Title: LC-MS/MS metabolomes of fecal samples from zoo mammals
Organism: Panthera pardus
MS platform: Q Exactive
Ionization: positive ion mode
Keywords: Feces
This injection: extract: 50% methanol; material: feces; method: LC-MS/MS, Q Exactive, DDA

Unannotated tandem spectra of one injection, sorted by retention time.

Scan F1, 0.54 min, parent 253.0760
mz,intensity
84.9596,88
133.0347,69
151.0454,22
161.0295,999
179.0400,36
188.9556,41
198.9397,37
206.9661,25
207.0712,156
216.9504,569
216.9861,26
217.9518,29
234.9608,693
234.9946,39
235.9629,35

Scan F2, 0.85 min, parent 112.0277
mz,intensity
56.9651,159
57.0338,41
70.0288,65
75.0097,154
75.0439,21
84.0149,999
90.0150,60
93.0202,761
96.0080,39
99.0202,41

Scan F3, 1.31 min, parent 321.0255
mz,intensity
149.0118,59
164.9845,24
178.9996,39
191.0001,33
199.0079,26
202.9999,194
203.0754,31
211.0074,22
221.0106,999
221.0866,127
228.9685,245
229.0181,183
244.0262,34
246.9791,358

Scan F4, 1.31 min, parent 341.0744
mz,intensity
121.0651,31
131.0019,69
149.0119,221
167.0224,33
168.9816,21
174.9917,129
193.0018,36
231.0176,110
233.0919,22
249.0280,999
267.0396,28
277.1176,115

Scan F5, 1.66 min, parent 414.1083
mz,intensity
86.0960,5
161.9605,12
177.9918,26
204.0090,10
218.0245,6
218.8137,6
219.0530,6
222.0181,20
234.0120,21
252.0212,230
266.0441,22
270.0316,259
275.0363,9
288.0407,6
327.0411,8
396.0993,48
414.1099,999

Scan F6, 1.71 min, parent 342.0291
mz,intensity
110.0715,21
249.9825,41
267.9933,999
268.9959,22
286.0036,286
291.0092,23
310.0030,92
311.0063,20
342.0296,165

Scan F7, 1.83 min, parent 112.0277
mz,intensity
56.9651,167
57.0338,44
70.0288,47
70.9418,21
75.0097,168
84.0149,999
90.0151,56
93.0202,784
96.0077,21
99.0200,30

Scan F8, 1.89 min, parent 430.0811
mz,intensity
136.0617,25
179.0000,44
233.0103,25
235.0261,999
253.0370,227
267.9936,191
286.0039,72
324.0190,50
356.0447,23
384.0397,24
430.0828,168

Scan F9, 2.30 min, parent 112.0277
mz,intensity
56.9651,171
70.0288,62
70.9419,32
71.0072,27
74.9756,23
75.0097,152
84.0149,999
84.0445,20
88.0231,23
90.0148,56
93.0202,810
96.0080,34
99.0202,39

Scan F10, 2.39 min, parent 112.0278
mz,intensity
56.9651,197
62.0022,21
70.0288,49
70.0652,56
70.9419,22
74.9756,35
75.0097,144
84.0150,999
90.0149,74
93.0203,815
96.0079,37
99.0201,20

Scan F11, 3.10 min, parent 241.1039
mz,intensity
71.0492,55
84.9598,109
86.0964,43
113.9631,42
131.0015,56
139.0505,50
149.0389,93
158.9973,33
167.0492,407
177.0339,375
195.0443,999
195.1504,31
199.0393,44
200.0497,280
200.0665,42
217.0494,130
218.0610,197
241.1047,631

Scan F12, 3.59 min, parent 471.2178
mz,intensity
95.0854,31
109.1012,42
122.0269,95
123.1169,30
126.0219,999
133.1010,29
169.0606,106
180.1018,82
189.1637,141
207.1741,126
225.1845,44
239.1456,29
241.1617,37
283.1721,32
300.1989,36
320.1888,42
332.1883,165
350.1988,32

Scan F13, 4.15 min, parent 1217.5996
mz,intensity
343.1646,999
466.2329,141
467.2402,86
591.3167,519

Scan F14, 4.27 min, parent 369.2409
mz,intensity
81.0698,188
95.0857,239
97.0647,203
123.0805,179
137.0962,165
145.1014,167
155.0854,204
157.1011,213
159.1171,148
173.0959,285
197.1321,160
209.1326,169
223.1478,197
227.1431,192
315.2098,230
327.0786,230
333.2207,522
351.2318,999

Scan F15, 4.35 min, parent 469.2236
mz,intensity
97.0647,44
155.0854,92
173.0959,127
183.1164,40
197.1322,55
209.1323,46
227.1427,52
233.1531,111
275.1791,50
293.1893,103
311.2001,331
315.2106,38
325.2161,33
333.2204,130
345.1424,41
351.2311,180
369.2418,999
387.2522,101

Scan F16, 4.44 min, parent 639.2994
mz,intensity
124.0755,47
164.0705,33
193.1329,25
219.1122,32
271.1431,45
287.1377,26
289.1534,34
301.1543,999
302.1603,27
303.1333,42
315.1332,27
329.1494,33
371.1606,49
391.1483,39
413.1692,107
429.1622,50
431.1810,134

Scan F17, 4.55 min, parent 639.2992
mz,intensity
124.0757,132
148.0756,119
166.0863,107
182.0817,66
273.1596,72
287.1367,99
289.1534,68
301.1542,999
302.1589,64
303.1338,64
305.1123,112
305.1493,130
329.1479,54
371.1590,91
391.1497,77
413.1693,200
431.1808,320
456.2127,60

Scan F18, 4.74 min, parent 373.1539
mz,intensity
81.0699,30
93.0698,21
95.0855,25
107.0854,24
133.1011,23
145.1010,26
146.0575,153
147.1167,27
159.1165,29
161.1328,35
202.0836,999
213.1634,21
255.2099,24
281.1614,53
325.1516,159
337.2533,27
354.2511,37
355.2625,115

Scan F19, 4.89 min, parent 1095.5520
mz,intensity
93.9330,35
149.8340,34
166.0863,170
180.1019,964
287.1385,194
291.1701,69
303.1701,999
305.1492,544
307.1826,39
350.1317,42
412.3938,50
468.2116,163
469.2115,59
522.1219,43

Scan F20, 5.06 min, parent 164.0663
mz,intensity
82.0137,197
100.0243,999
105.0334,81
115.0866,145
118.0348,318
121.9578,64
123.0401,143
123.9546,47
131.0016,26
141.0508,60
149.0121,56

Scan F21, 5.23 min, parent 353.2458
mz,intensity
83.0854,149
95.0854,169
143.0855,180
145.1011,120
157.1011,124
209.1322,162
225.1635,299
227.1426,192
235.1479,954
245.1534,407
253.1583,999
271.1689,943
285.1843,329
297.1846,501
311.2001,137
317.2259,610
335.2366,712
353.2422,911

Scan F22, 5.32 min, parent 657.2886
mz,intensity
253.1342,35
279.1130,82
297.1233,999
299.1385,70
301.1531,27
302.1569,24
371.1599,947
373.1746,35
657.2936,277

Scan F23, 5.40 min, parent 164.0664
mz,intensity
82.0137,206
100.0242,999
105.0334,61
107.0490,37
115.0866,129
118.0348,350
121.9579,58
123.0402,152
123.9545,43
131.0015,29
135.0804,22
141.0506,51
149.0121,70

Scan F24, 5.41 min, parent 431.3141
mz,intensity
60.0810,285
81.0698,324
85.0283,586
95.0855,523
107.0853,367
109.1011,526
121.1012,677
126.0219,559
135.1166,533
145.1006,386
147.1170,351
159.1167,399
191.1795,328
213.1639,309
305.2106,565
353.2315,271
367.3006,261
413.3053,999

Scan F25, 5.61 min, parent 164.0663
mz,intensity
82.0137,188
100.0243,999
105.0335,62
115.0866,201
118.0348,315
121.9578,52
123.0401,140
123.9548,36
131.0015,37
132.0493,26
141.0507,64
149.0121,96

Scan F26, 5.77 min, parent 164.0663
mz,intensity
82.0137,174
100.0243,999
105.0335,68
107.0855,23
115.0865,177
118.0348,350
121.9578,53
123.0402,162
123.9548,37
131.0019,24
132.0495,23
141.0506,78
149.0122,87

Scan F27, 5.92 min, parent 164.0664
mz,intensity
82.0138,196
93.0700,23
100.0243,999
105.0334,61
107.0855,45
115.0866,122
118.0348,318
121.1011,36
121.9578,49
123.0402,154
123.9548,36
131.0014,25
141.0509,49
149.0121,61

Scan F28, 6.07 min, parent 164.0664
mz,intensity
82.0137,188
100.0243,999
105.0335,57
115.0865,121
118.0348,311
121.9576,44
123.0401,163
123.9547,31
131.0013,24
141.0507,60
149.0120,57

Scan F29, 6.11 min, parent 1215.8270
mz,intensity
413.2357,96
431.2466,145
449.2567,146
467.2671,98
787.5170,66
805.5277,299
823.5381,999

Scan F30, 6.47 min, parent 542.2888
mz,intensity
76.1031,30
103.9177,27
148.0038,999
416.2910,241
417.2758,289
433.0542,32
458.3753,32
542.2910,126

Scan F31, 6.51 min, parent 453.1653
mz,intensity
115.0865,287
137.0684,455
148.0042,293
371.1624,999
453.1679,460

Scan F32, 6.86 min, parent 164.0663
mz,intensity
82.0137,182
100.0242,999
105.0334,67
115.0866,189
118.0348,355
121.9575,31
123.0401,165
123.9547,21
131.0014,30
132.0488,24
141.0506,76
149.0120,90

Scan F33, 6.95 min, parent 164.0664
mz,intensity
82.0137,182
100.0243,999
105.0335,73
107.0856,29
115.0866,150
118.0348,323
121.1011,22
121.9577,40
123.0402,189
123.9548,24
131.0014,22
132.0495,22
141.0507,66
149.0119,64

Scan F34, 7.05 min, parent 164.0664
mz,intensity
82.0137,202
100.0243,999
105.0335,72
115.0865,116
118.0348,341
121.9575,34
123.0402,184
131.0014,22
141.0506,71
149.0122,48

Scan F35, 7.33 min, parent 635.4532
mz,intensity
243.0904,119
261.1008,68
319.1942,101
337.2044,999
355.2149,818
378.2298,146

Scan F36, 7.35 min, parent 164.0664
mz,intensity
82.0137,193
100.0243,999
105.0336,95
115.0866,137
118.0348,355
123.0402,194
141.0506,78
149.0120,74

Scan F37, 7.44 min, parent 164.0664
mz,intensity
82.0137,160
100.0243,999
105.0334,93
115.0865,125
118.0349,382
121.9574,31
123.0402,188
141.0509,77
149.0120,69

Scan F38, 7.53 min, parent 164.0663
mz,intensity
82.0137,212
100.0243,999
105.0334,95
115.0867,66
118.0348,321
123.0402,173
141.0508,79
149.0122,40

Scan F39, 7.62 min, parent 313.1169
mz,intensity
81.0699,25
84.9595,132
90.0550,20
184.8892,26
185.0292,35
189.0548,25
199.0389,452
217.0494,999
235.0599,111
235.8688,21
240.0643,147
244.2632,125
254.2492,31
272.2582,212

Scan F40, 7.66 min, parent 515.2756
mz,intensity
80.9478,318
203.0209,142
339.1606,72
341.1769,90
357.1699,100
359.1874,180
369.2084,88
377.2006,28
387.2192,70
399.1823,89
413.1980,334
415.1581,35
415.2136,999
433.2242,579
451.2347,228
456.2393,103
469.2450,525
474.2519,99

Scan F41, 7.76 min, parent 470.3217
mz,intensity
182.0490,39
188.0685,353
323.2566,84
335.1669,167
336.1688,59
337.1812,817
338.1852,351
345.2411,76
355.1922,479
356.1952,197
378.2075,158
379.2111,65
451.2615,190
452.2631,64
470.3239,999

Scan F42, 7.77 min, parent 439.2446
mz,intensity
170.9952,32
174.9897,48
185.0104,61
189.0053,145
199.0260,63
203.0208,100
212.0219,34
213.0422,51
215.0571,106
243.0526,34
271.0833,226
289.0936,80
299.1143,111
337.1659,69
339.1824,124
357.1463,999
358.1508,35
373.1881,60

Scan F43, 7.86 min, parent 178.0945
mz,intensity
58.0654,146
88.0216,117
91.0542,31
111.9686,119
119.0492,316
121.1010,25
128.9506,79
134.0384,23
137.0685,999
146.9612,20
155.9745,188

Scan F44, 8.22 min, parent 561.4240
mz,intensity
51.8957,57
67.0606,50
98.9188,269
130.1497,56
272.8822,59
339.1612,95
357.1458,127
372.9370,69
375.1812,72
411.1797,471
412.1855,352
413.2001,999
414.2026,599
429.1924,76
431.2097,264
432.2076,71
497.0779,62
514.3947,70

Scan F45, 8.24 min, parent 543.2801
mz,intensity
80.9478,999
116.8753,52
135.0041,62
244.8229,50
333.2700,58
397.2703,194
419.2530,778
485.3204,371

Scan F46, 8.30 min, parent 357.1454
mz,intensity
56.9680,174
80.9479,581
90.9772,212
93.9968,229
113.0710,999
163.1474,336
229.0262,258
288.9628,305
303.7643,257
347.8153,258
357.1476,953

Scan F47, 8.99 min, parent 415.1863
mz,intensity
57.0702,321
59.0114,26
59.9906,168
61.9829,30
67.0317,26
116.0528,970
172.1153,999
202.9621,30
415.1880,52

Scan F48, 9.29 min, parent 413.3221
mz,intensity
56.0356,12
219.2623,15
371.1616,232
372.1656,143
413.3235,999

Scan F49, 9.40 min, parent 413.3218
mz,intensity
196.7887,20
223.0080,21
322.0074,22
324.3855,23
348.2876,22
371.1627,137
372.1660,106
413.3234,999

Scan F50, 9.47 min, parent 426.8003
mz,intensity
90.9766,999
209.2532,49
385.1759,66

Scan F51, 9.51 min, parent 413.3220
mz,intensity
90.9765,17
107.9671,21
157.0983,14
218.0407,16
241.9827,18
371.1622,171
372.1650,125
413.3239,999

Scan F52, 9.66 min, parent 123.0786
mz,intensity
54.0341,22
81.0447,71
82.0525,999
83.0603,26
95.0602,37
123.0803,63

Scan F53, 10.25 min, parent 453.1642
mz,intensity
80.9481,63
90.9767,123
99.0249,57
100.0582,57
371.1615,999
385.1777,821
396.7104,64

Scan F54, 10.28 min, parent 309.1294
mz,intensity
61.0118,24
80.8870,22
90.9765,238
158.9644,125
309.1300,999

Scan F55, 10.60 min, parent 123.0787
mz,intensity
54.0342,29
81.0447,74
82.0525,999
95.0603,38
123.0788,52

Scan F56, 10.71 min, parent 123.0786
mz,intensity
54.0342,33
81.0447,88
82.0525,999
83.0604,23
95.0603,38
123.0790,39

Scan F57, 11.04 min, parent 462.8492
mz,intensity
90.9766,999
122.9246,187
158.9642,508
271.2101,48

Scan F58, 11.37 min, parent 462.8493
mz,intensity
76.0410,50
90.9766,999
122.9246,126
130.8420,62
158.9643,622
441.7419,86
456.8435,73
459.6533,76

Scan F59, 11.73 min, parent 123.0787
mz,intensity
81.0447,49
82.0525,999
95.0603,23
123.0788,49

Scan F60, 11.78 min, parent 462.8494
mz,intensity
90.9766,999
122.9248,102
156.0128,47
158.9641,639
212.0779,44
